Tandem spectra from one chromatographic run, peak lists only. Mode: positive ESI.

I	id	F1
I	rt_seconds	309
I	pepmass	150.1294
Peak|Product m/z|Abund
1|150.1291|25
2|148.1125|5
3|138.0919|4
4|136.1079|8
5|135.1059|100
6|134.9416|12
7|134.0982|53
8|133.0889|5
9|122.9491|5
10|121.0871|4
11|120.0831|23
12|119.0764|5
13|119.0611|4
14|117.0545|5
15|110.0588|4
16|107.0725|5
17|106.0646|5
18|105.0580|4
19|103.0543|3
20|95.0751|6
21|94.0629|6
22|91.0626|4

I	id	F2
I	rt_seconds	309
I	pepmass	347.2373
Peak|Product m/z|Abund
1|301.0678|43
2|300.9055|52
3|289.1841|43
4|260.9074|52
5|258.0766|54
6|244.2101|93
7|234.1247|46
8|232.1496|46
9|229.1121|45
10|212.9160|48
11|211.9327|47
12|209.9758|56
13|181.1028|45
14|175.0893|70
15|175.0452|49
16|174.0556|42
17|159.0730|51
18|149.0738|100
19|139.0177|57
20|134.9387|49
21|133.1099|52
22|126.0960|52

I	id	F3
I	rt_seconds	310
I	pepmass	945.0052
Peak|Product m/z|Abund
1|945.0121|100
2|941.5392|55
3|926.5812|59
4|764.6377|80
5|749.3663|56
6|713.1924|72
7|672.2977|60
8|660.7322|53
9|634.3334|53
10|626.8322|61
11|620.1533|52
12|594.0042|61
13|525.2525|58
14|441.3750|52
15|339.1726|62
16|336.1592|68
17|335.1893|61
18|294.0372|66
19|283.1210|53
20|212.1152|66
21|149.0526|59
22|124.0816|58

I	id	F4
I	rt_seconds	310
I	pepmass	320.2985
Peak|Product m/z|Abund
1|320.2980|100
2|288.8965|42
3|277.1321|54
4|276.9101|43
5|269.9206|48
6|234.9385|46
7|232.9326|58
8|224.1269|46
9|222.1499|43
10|213.9336|39
11|208.1346|51
12|191.0626|54
13|189.0734|44
14|186.9259|42
15|174.9425|39
16|163.0510|43
17|161.1405|39
18|134.9426|69
19|131.0924|42
20|130.0395|52
21|123.0793|40
22|91.0607|51

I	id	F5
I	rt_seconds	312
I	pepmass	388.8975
Peak|Product m/z|Abund
1|356.4149|72
2|355.8891|59
3|355.2212|64
4|334.0244|63
5|324.8747|75
6|309.0450|62
7|294.8992|88
8|272.8977|71
9|268.0536|63
10|267.8810|59
11|267.1128|62
12|258.0542|64
13|253.1670|62
14|253.0688|63
15|211.9037|59
16|206.0491|62
17|205.0505|69
18|168.1396|89
19|168.1061|62
20|149.0271|100
21|134.9416|58
22|116.0039|70

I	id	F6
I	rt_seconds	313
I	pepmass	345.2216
Peak|Product m/z|Abund
1|299.2197|20
2|290.8991|19
3|286.2032|46
4|285.2010|100
5|284.2041|87
6|258.9149|15
7|257.9935|14
8|219.0855|31
9|216.0693|67
10|207.0732|14
11|206.0699|41
12|200.1036|22
13|198.0930|21
14|187.0901|24
15|186.0969|14
16|186.0770|16
17|184.0779|34
18|171.0762|13
19|170.0615|21
20|160.0642|18
21|147.0598|30
22|146.0630|52

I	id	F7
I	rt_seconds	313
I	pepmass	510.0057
Peak|Product m/z|Abund
1|452.9988|60
2|452.3171|73
3|446.8507|60
4|445.3350|61
5|443.2250|61
6|429.3001|61
7|422.8614|71
8|408.1134|69
9|405.6967|64
10|404.8633|60
11|394.8468|60
12|388.8548|65
13|378.3038|92
14|370.8699|100
15|356.8848|70
16|320.0714|82
17|316.8537|72
18|261.1132|64
19|219.0992|66
20|213.1745|77
21|179.0677|74
22|123.0440|64

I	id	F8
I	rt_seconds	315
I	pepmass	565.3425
Peak|Product m/z|Abund
1|521.3100|20
2|519.3625|20
3|500.3234|19
4|449.5068|19
5|436.3345|21
6|428.8260|19
7|407.2133|21
8|394.3289|19
9|360.8282|20
10|325.2047|20
11|308.6813|23
12|299.2197|22
13|292.1843|32
14|291.1761|100
15|276.8903|24
16|273.1659|62
17|245.1690|45
18|241.2089|19
19|208.1112|21
20|150.0931|20
21|123.1058|21
22|123.0418|20

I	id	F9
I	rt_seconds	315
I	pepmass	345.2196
Peak|Product m/z|Abund
1|327.3293|46
2|298.9022|45
3|288.8965|42
4|284.2061|100
5|283.9286|42
6|279.9420|49
7|252.1382|43
8|248.1383|42
9|233.1148|44
10|222.1262|47
11|213.1280|45
12|206.0663|70
13|199.0983|43
14|194.9135|59
15|180.1052|44
16|174.0802|50
17|166.0173|52
18|161.0687|66
19|160.0661|49
20|158.0656|45
21|148.0460|47
22|127.1104|41

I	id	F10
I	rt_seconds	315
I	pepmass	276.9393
Peak|Product m/z|Abund
1|265.1129|74
2|255.1722|59
3|240.9493|54
4|236.9478|100
5|234.9554|55
6|233.1209|55
7|231.9343|58
8|222.9931|61
9|218.0723|62
10|208.1284|55
11|203.1115|57
12|199.0646|69
13|187.0864|54
14|170.0729|53
15|159.1132|58
16|149.1328|56
17|145.1016|56
18|143.0497|55
19|142.9568|53
20|131.0901|55
21|111.9838|60
22|99.9863|72

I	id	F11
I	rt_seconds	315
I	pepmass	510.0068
Peak|Product m/z|Abund
1|508.2651|58
2|507.2991|100
3|467.8249|52
4|467.5280|50
5|467.1822|71
6|459.2127|52
7|439.1952|73
8|432.0590|50
9|429.1682|58
10|427.6934|51
11|395.8044|58
12|394.1551|55
13|370.9019|59
14|363.2025|53
15|353.2696|50
16|352.8770|55
17|297.0857|52
18|267.1551|56
19|254.2098|51
20|219.1228|58
21|205.1604|48
22|165.0622|66

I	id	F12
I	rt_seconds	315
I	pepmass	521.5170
Peak|Product m/z|Abund
1|519.3962|76
2|519.3223|47
3|514.2635|51
4|507.5016|77
5|504.4451|51
6|498.2600|49
7|494.7184|53
8|489.2431|47
9|451.4929|50
10|442.9066|47
11|439.3162|49
12|417.0633|51
13|411.0214|55
14|406.9925|58
15|405.8009|47
16|395.4850|100
17|353.6812|53
18|333.1992|52
19|316.6589|49
20|221.1928|51
21|149.1304|47
22|107.0872|51

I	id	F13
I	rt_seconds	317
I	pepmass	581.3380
Peak|Product m/z|Abund
1|581.3341|100
2|578.1964|26
3|561.3249|28
4|552.2225|29
5|547.4299|32
6|532.7823|26
7|518.8546|26
8|501.5127|30
9|489.7407|33
10|456.8361|29
11|450.8194|27
12|444.2396|29
13|440.1299|31
14|439.1118|27
15|432.7998|29
16|360.3899|37
17|342.2400|25
18|313.1731|25
19|304.1872|27
20|303.1225|36
21|145.0201|27
22|99.9903|28

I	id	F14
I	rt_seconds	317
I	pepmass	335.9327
Peak|Product m/z|Abund
1|330.9254|49
2|284.1131|34
3|278.8808|34
4|277.0857|36
5|258.8934|55
6|242.0734|34
7|224.0657|62
8|222.0372|34
9|207.0531|32
10|206.0508|34
11|191.1341|36
12|183.0470|32
13|182.0619|44
14|180.1018|100
15|165.0111|34
16|159.1233|31
17|134.9415|32
18|132.0557|37
19|129.0700|37
20|121.0959|33
21|119.0872|33
22|97.9944|33

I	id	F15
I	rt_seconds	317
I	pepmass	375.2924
Peak|Product m/z|Abund
1|372.8924|49
2|359.8649|55
3|356.8909|72
4|345.1215|50
5|316.8750|48
6|312.9172|48
7|298.1466|51
8|294.9052|62
9|258.8733|48
10|245.0568|48
11|244.0453|56
12|220.1463|57
13|215.1783|72
14|213.1658|47
15|178.0837|47
16|165.0904|49
17|164.9370|49
18|163.0612|48
19|161.1304|72
20|158.0306|52
21|121.1024|100
22|105.0723|62

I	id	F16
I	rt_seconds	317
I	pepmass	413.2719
Peak|Product m/z|Abund
1|413.2708|100
2|390.8943|6
3|370.8860|14
4|368.8922|5
5|368.0735|4
6|352.8805|7
7|350.8814|5
8|335.0946|4
9|334.8657|4
10|332.8686|5
11|320.8873|4
12|316.0324|4
13|310.9287|5
14|278.1419|4
15|274.8959|5
16|240.9061|4
17|223.1626|4
18|209.1546|8
19|201.1676|6
20|187.0320|4
21|171.1230|4
22|105.0702|5

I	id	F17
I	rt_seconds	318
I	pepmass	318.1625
Peak|Product m/z|Abund
1|300.1396|36
2|293.1267|63
3|284.1090|38
4|260.9219|40
5|260.8996|35
6|256.1746|36
7|248.9528|42
8|245.1534|60
9|244.0578|38
10|242.0782|35
11|237.1614|37
12|234.1571|42
13|227.1882|35
14|220.1522|38
15|214.1228|36
16|201.1648|34
17|184.0176|36
18|180.1057|100
19|175.1558|72
20|173.0498|40
21|135.9444|38
22|119.0937|40

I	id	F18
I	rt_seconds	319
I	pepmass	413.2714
Peak|Product m/z|Abund
1|413.2699|100
2|370.8854|18
3|369.8855|19
4|368.8961|21
5|352.8686|29
6|350.8838|24
7|317.8535|18
8|304.9235|15
9|300.1568|16
10|292.9075|34
11|285.8904|17
12|280.0519|14
13|278.9250|14
14|276.9300|16
15|274.8988|16
16|271.0859|17
17|256.8843|16
18|225.1321|15
19|190.0626|15
20|133.1007|16
21|119.0850|22
22|118.0853|19

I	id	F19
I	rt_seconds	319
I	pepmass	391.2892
Peak|Product m/z|Abund
1|355.2734|46
2|327.2725|35
3|327.1385|32
4|252.9169|33
5|247.1718|49
6|232.9432|32
7|227.1342|29
8|221.9067|25
9|218.1429|26
10|215.1847|100
11|213.1663|31
12|201.1695|42
13|194.0646|30
14|186.9041|26
15|185.1289|25
16|153.0985|27
17|149.0262|44
18|147.1190|35
19|145.1043|36
20|131.0924|25
21|119.0872|27
22|107.0843|45

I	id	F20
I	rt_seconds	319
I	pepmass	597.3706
Peak|Product m/z|Abund
1|597.3688|14
2|595.3741|10
3|595.3148|10
4|575.3503|10
5|555.2994|10
6|531.1712|10
7|520.1655|12
8|474.1914|11
9|456.7170|11
10|425.8680|10
11|411.0738|10
12|379.1326|11
13|341.1945|19
14|325.0504|10
15|305.1932|19
16|270.0972|11
17|192.0983|11
18|182.1104|21
19|180.8859|10
20|180.1045|100
21|167.0672|10
22|147.1200|10

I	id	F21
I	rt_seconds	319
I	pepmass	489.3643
Peak|Product m/z|Abund
1|462.3142|39
2|431.3519|27
3|407.3373|49
4|395.3328|27
5|379.3380|34
6|314.9189|44
7|247.1705|36
8|229.1964|30
9|219.1764|36
10|206.1640|34
11|205.1614|100
12|203.1411|36
13|189.1655|78
14|187.1531|32
15|177.1645|34
16|173.1290|43
17|162.1450|26
18|149.1321|33
19|149.0963|37
20|123.1183|33
21|121.0696|55
22|119.0872|35

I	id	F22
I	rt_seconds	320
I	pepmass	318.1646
Peak|Product m/z|Abund
1|314.9211|75
2|296.9265|75
3|275.9076|64
4|269.1822|52
5|268.1937|52
6|257.2268|100
7|240.9555|58
8|239.1516|54
9|238.1340|60
10|234.1004|65
11|231.1530|57
12|229.1302|54
13|224.1596|52
14|193.0788|55
15|191.1121|52
16|188.0922|52
17|182.8990|61
18|166.0738|65
19|159.1157|55
20|155.0030|69
21|147.1176|55
22|123.0490|58

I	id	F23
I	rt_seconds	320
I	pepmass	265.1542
Peak|Product m/z|Abund
1|246.9516|39
2|243.9458|44
3|241.0805|37
4|235.0331|39
5|226.1245|40
6|224.1315|51
7|218.1311|49
8|213.9423|38
9|203.9207|42
10|196.0881|39
11|185.0504|52
12|184.0932|100
13|169.1028|45
14|166.0738|37
15|165.1006|43
16|159.0454|47
17|152.0439|44
18|147.1193|66
19|133.1214|39
20|127.0408|38
21|119.0894|66
22|109.1025|56

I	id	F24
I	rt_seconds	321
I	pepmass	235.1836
Peak|Product m/z|Abund
1|222.9456|48
2|212.9595|49
3|207.0416|50
4|206.9443|56
5|203.0406|47
6|200.9504|52
7|200.9165|45
8|198.9269|100
9|195.9906|50
10|194.9583|56
11|173.9410|63
12|168.9250|50
13|158.9451|49
14|155.9211|61
15|150.9587|47
16|145.1016|63
17|143.9508|61
18|135.9166|59
19|131.0058|49
20|124.0771|54
21|123.0117|46
22|122.0768|45

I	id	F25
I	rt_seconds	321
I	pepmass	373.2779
Peak|Product m/z|Abund
1|354.8900|44
2|313.0710|38
3|312.9161|72
4|300.0982|38
5|299.9155|38
6|243.0701|42
7|238.1954|37
8|215.1807|42
9|204.0884|45
10|201.1697|38
11|173.1371|38
12|163.1476|61
13|149.0978|62
14|147.1205|86
15|145.1054|83
16|135.1179|57
17|133.1036|52
18|121.1034|100
19|119.0858|54
20|109.1019|51
21|107.0859|49
22|95.0916|65

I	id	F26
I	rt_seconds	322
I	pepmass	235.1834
Peak|Product m/z|Abund
1|229.0609|46
2|225.0992|48
3|221.9245|44
4|216.9357|75
5|200.9475|69
6|200.9249|61
7|198.9215|61
8|193.9481|46
9|193.9259|53
10|191.9467|52
11|185.8987|51
12|178.9244|46
13|173.9345|50
14|163.0180|52
15|156.9890|50
16|155.9410|50
17|155.9186|100
18|153.0394|59
19|147.9201|43
20|128.0455|47
21|123.0793|49
22|121.0871|43

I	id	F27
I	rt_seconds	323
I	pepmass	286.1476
Peak|Product m/z|Abund
1|273.1936|12
2|260.9261|12
3|232.8657|12
4|230.9320|13
5|227.1085|13
6|226.8991|13
7|202.1257|12
8|202.1059|12
9|202.0661|21
10|201.0570|100
11|198.9158|16
12|185.0492|13
13|174.0670|19
14|173.0619|34
15|171.0468|35
16|156.0752|12
17|144.0566|19
18|143.0523|45
19|135.0465|65
20|131.0531|13
21|128.0590|12
22|115.0552|31

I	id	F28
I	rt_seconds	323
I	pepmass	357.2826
Peak|Product m/z|Abund
1|293.9041|38
2|269.9156|60
3|236.1786|36
4|230.9485|36
5|229.1663|36
6|219.9691|38
7|217.0889|32
8|215.8971|37
9|194.9103|100
10|182.0441|36
11|180.0972|35
12|175.9205|41
13|175.1532|35
14|161.1279|32
15|151.0468|34
16|149.1380|40
17|149.0939|33
18|148.1307|40
19|145.0992|37
20|144.0941|33
21|135.1196|44
22|119.0881|51

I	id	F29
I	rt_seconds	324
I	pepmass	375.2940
Peak|Product m/z|Abund
1|354.8896|65
2|338.2460|32
3|332.4005|45
4|313.1309|33
5|312.9142|100
6|303.0497|34
7|297.2161|32
8|294.9050|64
9|284.8616|32
10|276.8931|34
11|275.1990|33
12|251.1949|34
13|247.0516|31
14|240.8937|35
15|239.8723|36
16|231.1621|33
17|218.9991|32
18|210.1171|34
19|187.1532|34
20|147.1174|32
21|144.0010|33
22|135.1189|60

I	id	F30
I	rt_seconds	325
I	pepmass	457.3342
Peak|Product m/z|Abund
1|457.3315|93
2|437.1955|34
3|415.2837|100
4|370.0999|42
5|340.4053|38
6|340.0932|32
7|340.0529|33
8|334.8615|32
9|329.9088|36
10|310.8319|41
11|301.9386|34
12|300.8986|33
13|294.1430|33
14|277.1420|48
15|242.1649|40
16|237.0940|35
17|216.1867|33
18|198.9754|59
19|187.1545|36
20|173.0825|53
21|147.0813|35
22|109.1025|34

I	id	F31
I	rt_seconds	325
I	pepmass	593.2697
Peak|Product m/z|Abund
1|544.1567|3
2|530.8502|3
3|516.4050|4
4|489.0715|3
5|483.3447|3
6|425.9583|3
7|420.0233|3
8|401.0720|3
9|381.1698|3
10|352.1595|3
11|349.1744|3
12|345.1991|3
13|326.1434|10
14|323.2589|3
15|311.1443|3
16|309.1342|23
17|308.1298|100
18|307.6925|3
19|307.2180|3
20|304.1733|3
21|301.1610|3
22|195.0083|3

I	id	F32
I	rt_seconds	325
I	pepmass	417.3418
Peak|Product m/z|Abund
1|415.2910|100
2|357.2867|48
3|340.3906|50
4|328.8433|44
5|320.1783|47
6|311.8714|43
7|299.0648|46
8|295.2089|43
9|290.9025|48
10|284.8833|50
11|274.2341|60
12|261.2257|48
13|242.0658|46
14|204.1168|50
15|201.1620|45
16|175.1494|43
17|173.1319|65
18|171.1194|42
19|161.1355|86
20|149.1368|78
21|119.0871|74
22|95.0884|48

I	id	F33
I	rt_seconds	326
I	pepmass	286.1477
Peak|Product m/z|Abund
1|286.1453|4
2|262.9312|3
3|219.1405|2
4|210.1417|2
5|202.0587|16
6|201.0572|100
7|174.0618|3
8|173.0614|14
9|172.0477|7
10|171.0456|35
11|159.0454|11
12|151.1003|7
13|144.0533|7
14|143.0512|51
15|137.0605|2
16|136.0495|4
17|135.0454|44
18|121.1068|2
19|116.0572|6
20|115.0550|40

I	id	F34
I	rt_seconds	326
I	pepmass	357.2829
Peak|Product m/z|Abund
1|357.2878|66
2|262.1819|39
3|261.1845|82
4|247.1756|44
5|215.1838|65
6|203.1503|39
7|189.1664|76
8|187.1506|47
9|177.1273|47
10|175.1470|42
11|173.1357|46
12|161.1325|68
13|149.1330|100
14|147.1190|68
15|145.1017|65
16|135.1179|56
17|133.1004|53
18|121.1036|49
19|119.0838|38
20|107.0849|42
21|105.0718|49
22|95.0865|44

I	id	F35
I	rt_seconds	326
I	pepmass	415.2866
Peak|Product m/z|Abund
1|415.2865|100
2|413.2673|28
3|397.2747|26
4|386.1790|23
5|377.9632|25
6|361.2026|24
7|358.2923|29
8|346.0427|23
9|321.8970|24
10|317.8535|34
11|309.2760|25
12|304.8575|26
13|299.0601|24
14|284.8852|30
15|261.1887|26
16|217.1798|25
17|197.1290|25
18|140.9556|22
19|115.0584|27
20|111.0591|23
21|105.0764|24
22|93.0714|27

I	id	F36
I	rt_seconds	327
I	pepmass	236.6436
Peak|Product m/z|Abund
1|234.9447|44
2|222.9475|42
3|215.0703|36
4|196.9586|41
5|191.9494|53
6|182.9393|100
7|178.0890|38
8|174.9451|47
9|173.9279|45
10|168.0648|41
11|167.9178|37
12|165.9994|36
13|164.0283|44
14|155.9484|40
15|155.9211|45
16|149.1012|45
17|142.0493|39
18|140.1109|38
19|133.1053|39
20|123.0838|39
21|121.0280|36
22|109.1025|37

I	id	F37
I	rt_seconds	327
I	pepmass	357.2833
Peak|Product m/z|Abund
1|299.9017|41
2|298.9065|25
3|275.0587|23
4|264.8926|24
5|262.1981|27
6|261.1860|24
7|260.9235|25
8|254.8957|24
9|216.9247|26
10|215.1790|34
11|213.9190|23
12|177.1288|26
13|175.1494|41
14|163.1501|46
15|163.1120|24
16|161.1357|23
17|147.1198|100
18|135.1177|26
19|133.1035|67
20|109.1034|67
21|107.0843|36
22|105.0695|30

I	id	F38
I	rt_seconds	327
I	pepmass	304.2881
Peak|Product m/z|Abund
1|269.2671|7
2|261.9435|7
3|260.9248|9
4|257.2679|21
5|256.2673|100
6|244.8637|9
7|236.0716|8
8|224.9022|7
9|221.0922|14
10|215.0587|7
11|205.9149|7
12|203.0652|12
13|183.1278|7
14|183.0416|8
15|180.0998|7
16|176.0789|7
17|155.0525|7
18|147.1281|7
19|147.0765|8
20|143.0068|8
21|135.0502|7
22|118.0886|13

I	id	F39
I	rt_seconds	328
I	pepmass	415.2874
Peak|Product m/z|Abund
1|415.2879|100
2|413.2718|20
3|402.8915|20
4|397.2778|31
5|357.2895|25
6|339.1067|29
7|302.8835|23
8|300.8641|21
9|295.1986|19
10|292.9006|19
11|282.2310|18
12|276.9048|18
13|276.2085|21
14|255.1754|21
15|249.1865|17
16|247.1736|20
17|174.0565|19
18|147.1191|20
19|128.0027|17
20|121.1024|19
21|109.1025|21
22|107.0878|18

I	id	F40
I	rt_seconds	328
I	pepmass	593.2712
Peak|Product m/z|Abund
1|560.7010|20
2|523.4114|20
3|523.3477|20
4|516.2377|20
5|507.0365|21
6|488.1081|23
7|470.2786|35
8|457.3382|21
9|436.7129|20
10|431.2816|21
11|421.3173|24
12|413.2394|30
13|374.6970|20
14|351.0512|24
15|326.1385|20
16|308.1281|100
17|303.1701|21
18|296.1877|19
19|203.1058|20
20|180.1113|23
21|166.0943|23
22|137.0605|22

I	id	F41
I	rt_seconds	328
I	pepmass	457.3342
Peak|Product m/z|Abund
1|457.3380|51
2|420.3415|31
3|416.2871|34
4|415.2853|100
5|413.2597|32
6|397.2727|26
7|395.2187|38
8|359.1932|27
9|348.2713|27
10|348.0114|37
11|329.8871|32
12|327.8948|30
13|326.1385|29
14|320.8410|30
15|298.1844|26
16|295.1952|28
17|287.1065|26
18|200.0176|31
19|195.1279|26
20|161.0319|29
21|149.1279|33
22|135.1196|27

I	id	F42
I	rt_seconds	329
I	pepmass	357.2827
Peak|Product m/z|Abund
1|262.1897|28
2|249.1876|39
3|247.1712|42
4|239.9309|33
5|237.1584|28
6|225.1629|36
7|197.1391|28
8|189.1647|45
9|187.1520|31
10|177.1288|37
11|173.1366|37
12|163.1516|39
13|159.1186|40
14|149.0963|28
15|147.1201|100
16|145.1052|29
17|135.1191|50
18|133.1007|41
19|131.0848|31
20|121.1023|74
21|119.0879|32
22|109.1025|72

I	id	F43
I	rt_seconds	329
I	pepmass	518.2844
Peak|Product m/z|Abund
1|515.3739|14
2|495.2762|14
3|473.3077|12
4|468.2889|14
5|468.2124|15
6|467.2710|50
7|466.2652|45
8|465.2548|70
9|450.2683|29
10|449.2640|26
11|448.2444|20
12|447.2472|100
13|432.2539|14
14|431.2514|59
15|430.2449|21
16|429.2374|58
17|413.2383|31
18|411.2335|12
19|396.8147|12
20|395.2209|13
21|387.7567|12
22|375.1903|12

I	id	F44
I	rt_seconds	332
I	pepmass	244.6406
Peak|Product m/z|Abund
1|231.9373|26
2|225.1244|26
3|224.1232|65
4|221.9282|26
5|215.1207|100
6|211.1367|26
7|206.1152|26
8|187.0953|28
9|185.0841|30
10|183.1263|29
11|178.0863|27
12|176.0842|34
13|175.1163|27
14|168.0880|33
15|167.1167|27
16|167.0395|26
17|165.0957|26
18|159.1233|30
19|143.0044|26
20|135.0387|27
21|121.1035|40
22|119.0862|26

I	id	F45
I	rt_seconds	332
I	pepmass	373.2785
Peak|Product m/z|Abund
1|357.2695|79
2|330.3934|72
3|321.3866|38
4|314.0648|44
5|309.2620|39
6|302.1046|37
7|270.8893|37
8|236.0869|43
9|235.1857|37
10|215.1886|64
11|199.1481|90
12|173.1330|51
13|150.0919|38
14|149.1322|85
15|149.1012|47
16|147.1190|100
17|146.1089|40
18|145.1001|80
19|141.0714|61
20|135.1195|83
21|134.1056|42
22|133.1002|45

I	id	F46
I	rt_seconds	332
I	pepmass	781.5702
Peak|Product m/z|Abund
1|655.2240|26
2|649.1099|26
3|639.3306|22
4|637.8118|26
5|589.1685|21
6|549.2755|23
7|534.3132|25
8|522.6377|21
9|435.2336|24
10|426.2623|26
11|409.1997|23
12|392.1386|27
13|391.2913|89
14|386.1242|22
15|374.2815|27
16|373.2786|100
17|356.2665|36
18|355.2614|21
19|337.2548|41
20|309.2571|26
21|161.0218|23
22|133.0663|26

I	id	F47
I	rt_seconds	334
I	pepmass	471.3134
Peak|Product m/z|Abund
1|471.3151|100
2|450.2751|16
3|445.2259|25
4|433.7070|13
5|428.8631|13
6|413.2695|16
7|404.3629|12
8|386.8402|12
9|382.1962|12
10|366.8451|14
11|365.1698|12
12|362.9142|11
13|327.2761|15
14|289.1334|12
15|234.9202|14
16|231.1379|12
17|213.1745|12
18|163.1679|11
19|153.0566|12
20|125.0745|12
21|119.0850|18
22|107.0851|12

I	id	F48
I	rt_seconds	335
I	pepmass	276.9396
Peak|Product m/z|Abund
1|237.1567|32
2|234.9553|42
3|233.1316|61
4|232.1268|81
5|227.9628|34
6|224.1283|100
7|223.1171|37
8|215.1225|82
9|214.1088|70
10|213.9190|71
11|206.1179|86
12|205.1097|37
13|198.9635|48
14|197.1243|41
15|194.1255|36
16|190.0928|55
17|176.8997|32
18|173.0943|38
19|152.9556|43
20|152.0635|33
21|149.1328|44
22|99.9855|42

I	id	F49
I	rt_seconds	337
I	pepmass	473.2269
Peak|Product m/z|Abund
1|463.2499|23
2|445.2314|100
3|436.2223|14
4|434.8724|12
5|433.2475|13
6|428.2222|30
7|427.2205|52
8|423.2722|11
9|409.2037|16
10|399.0061|12
11|389.0903|14
12|367.1615|11
13|344.2052|12
14|335.1456|11
15|282.2276|12
16|215.1880|11
17|175.1110|12
18|165.0920|36
19|135.0793|11
20|134.1083|11
21|117.0738|13
22|109.1046|13

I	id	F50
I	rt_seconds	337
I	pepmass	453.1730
Peak|Product m/z|Abund
1|453.1741|100
2|435.2668|33
3|433.2375|58
4|414.2835|40
5|413.2718|63
6|380.8590|33
7|375.2674|35
8|373.1500|40
9|370.8809|40
10|352.8770|56
11|271.9188|39
12|250.9394|38
13|240.1776|38
14|227.1852|62
15|205.1605|33
16|196.0631|35
17|183.1278|36
18|161.1290|35
19|159.1157|42
20|145.1013|37
21|122.1120|34
22|101.0258|42

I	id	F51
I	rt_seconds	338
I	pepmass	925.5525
Peak|Product m/z|Abund
1|923.0255|13
2|922.0182|28
3|860.0729|3
4|838.9534|3
5|830.6445|4
6|825.0958|3
7|721.7162|3
8|598.2754|4
9|565.3715|4
10|537.3076|4
11|531.6254|3
12|483.0866|4
13|439.2411|4
14|439.2089|9
15|438.2014|32
16|437.2000|100
17|432.2948|4
18|385.1316|3
19|333.0612|4
20|321.1512|4
21|242.1866|4
22|187.1096|5

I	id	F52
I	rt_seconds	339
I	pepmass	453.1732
Peak|Product m/z|Abund
1|453.1762|75
2|422.1265|68
3|411.2473|79
4|407.0125|77
5|380.0632|70
6|370.8929|70
7|367.8673|100
8|291.0994|64
9|255.1817|64
10|252.8852|83
11|243.1973|80
12|233.8903|76
13|201.1676|82
14|197.0145|64
15|191.0351|85
16|189.0187|75
17|184.0878|67
18|139.1092|66
19|135.0826|70
20|135.0040|64
21|119.0937|65
22|60.9513|68

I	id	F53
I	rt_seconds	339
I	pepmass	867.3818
Peak|Product m/z|Abund
1|751.8745|28
2|737.4233|18
3|692.2067|20
4|677.3694|20
5|658.2330|19
6|657.8706|28
7|624.2886|18
8|551.7737|16
9|499.2289|19
10|454.1778|49
11|453.1745|100
12|438.2047|26
13|437.1935|57
14|415.2120|16
15|403.3510|20
16|385.2566|19
17|379.1985|16
18|370.1650|16
19|287.1166|16
20|218.0812|18
21|208.1140|16
22|175.0320|19

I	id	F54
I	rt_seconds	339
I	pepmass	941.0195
Peak|Product m/z|Abund
1|866.1010|16
2|862.0819|19
3|855.2238|19
4|832.1422|20
5|825.0157|16
6|802.7090|16
7|778.5242|20
8|772.2510|17
9|721.6788|21
10|527.2385|17
11|519.2899|19
12|437.2038|27
13|418.2794|17
14|403.7029|18
15|318.1588|17
16|317.1514|22
17|316.1562|47
18|298.1436|16
19|267.1323|21
20|227.1192|16
21|209.0971|15
22|187.1098|100

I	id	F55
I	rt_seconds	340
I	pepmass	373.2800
Peak|Product m/z|Abund
1|356.8961|47
2|339.8951|44
3|337.2575|42
4|320.8766|48
5|318.8666|61
6|312.9100|69
7|301.8902|52
8|299.9086|49
9|280.1519|52
10|269.2649|69
11|268.2686|100
12|263.8959|52
13|224.8902|59
14|213.1674|42
15|203.1768|41
16|197.1346|44
17|170.9460|45
18|159.1189|82
19|156.0677|47
20|146.0429|41
21|133.1041|48
22|93.0714|49

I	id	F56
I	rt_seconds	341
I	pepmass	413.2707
Peak|Product m/z|Abund
1|411.2613|66
2|401.8376|26
3|391.1501|26
4|389.8523|29
5|370.8836|100
6|367.8712|32
7|359.2611|25
8|352.8717|63
9|335.8625|26
10|334.8692|35
11|332.8700|42
12|316.8541|61
13|310.9134|29
14|296.9417|25
15|286.1563|29
16|263.1851|28
17|230.9322|26
18|217.1681|32
19|189.1637|26
20|119.0892|45
21|115.0520|26
22|103.0543|28

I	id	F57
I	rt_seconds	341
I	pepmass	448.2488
Peak|Product m/z|Abund
1|421.1724|53
2|406.2146|76
3|405.2051|100
4|388.2115|53
5|387.1999|62
6|373.3268|33
7|352.3612|35
8|338.9161|32
9|331.2114|31
10|311.9065|34
11|306.9006|29
12|286.2534|33
13|285.2463|62
14|278.0306|36
15|207.0732|38
16|198.0998|33
17|195.0028|51
18|193.1590|40
19|145.9948|38
20|125.0611|30
21|120.9697|48
22|115.0413|31

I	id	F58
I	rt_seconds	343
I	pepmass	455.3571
Peak|Product m/z|Abund
1|415.2853|38
2|394.1393|46
3|393.8351|37
4|368.8949|37
5|349.3380|38
6|347.1097|40
7|296.6845|36
8|275.3426|40
9|247.1643|43
10|221.1632|39
11|219.1768|62
12|217.1554|57
13|203.1853|58
14|201.1634|36
15|189.1676|100
16|159.1183|38
17|149.1412|55
18|147.1194|55
19|136.1232|41
20|110.1047|38
21|109.1067|37
22|107.0893|52

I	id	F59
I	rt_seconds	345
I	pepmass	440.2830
Peak|Product m/z|Abund
1|405.0595|14
2|372.8617|14
3|340.2401|13
4|320.8730|14
5|301.0816|13
6|300.2674|16
7|299.2615|100
8|297.1097|15
9|291.1300|13
10|282.2076|13
11|262.1819|13
12|260.1332|13
13|250.1739|13
14|243.2427|21
15|226.2293|13
16|179.1476|13
17|161.1322|15
18|153.0197|12
19|147.1176|18
20|111.1200|12
21|109.1037|16
22|103.0785|12

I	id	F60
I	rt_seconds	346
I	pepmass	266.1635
Peak|Product m/z|Abund
1|239.0962|31
2|236.9132|31
3|216.9658|33
4|216.9101|39
5|216.1370|33
6|215.1783|32
7|207.0388|36
8|203.1002|36
9|194.9055|34
10|189.1254|33
11|179.0597|36
12|177.0945|38
13|174.0828|36
14|170.0781|100
15|168.1164|34
16|165.0571|35
17|164.9344|31
18|164.1558|32
19|156.0851|39
20|144.0655|34
21|143.0687|39
22|142.0588|34

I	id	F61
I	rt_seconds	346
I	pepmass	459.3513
Peak|Product m/z|Abund
1|459.3534|41
2|457.3453|20
3|449.2578|38
4|435.2377|17
5|433.3009|17
6|432.2507|24
7|431.2515|31
8|419.2202|16
9|417.2912|32
10|416.2887|89
11|415.2860|100
12|413.2481|22
13|372.7964|16
14|358.2847|28
15|357.2834|56
16|315.2050|16
17|299.2632|29
18|257.1375|17
19|152.0782|18
20|147.1201|24
21|120.9681|23
22|107.0893|24

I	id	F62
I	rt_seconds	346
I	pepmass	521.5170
Peak|Product m/z|Abund
1|519.3408|55
2|499.0110|38
3|498.4955|37
4|496.2762|58
5|496.2408|38
6|482.3258|36
7|479.3016|41
8|478.6613|47
9|469.5311|39
10|467.2678|51
11|456.2918|42
12|451.3357|39
13|450.2638|57
14|449.2646|81
15|446.2048|47
16|432.2500|100
17|431.7571|38
18|431.2494|49
19|395.4838|39
20|370.0769|63
21|357.2834|56
22|236.0594|35

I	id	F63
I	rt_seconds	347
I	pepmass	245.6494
Peak|Product m/z|Abund
1|239.0938|39
2|234.1408|34
3|225.1367|100
4|217.0768|37
5|213.1251|30
6|197.9150|29
7|197.1053|69
8|192.0983|32
9|184.0977|89
10|180.1068|59
11|178.0949|52
12|177.0872|73
13|175.0892|57
14|173.0890|47
15|170.0793|51
16|165.0724|35
17|139.0646|29
18|123.1210|42
19|122.0328|30
20|109.1036|59
21|107.0873|56
22|95.0867|43
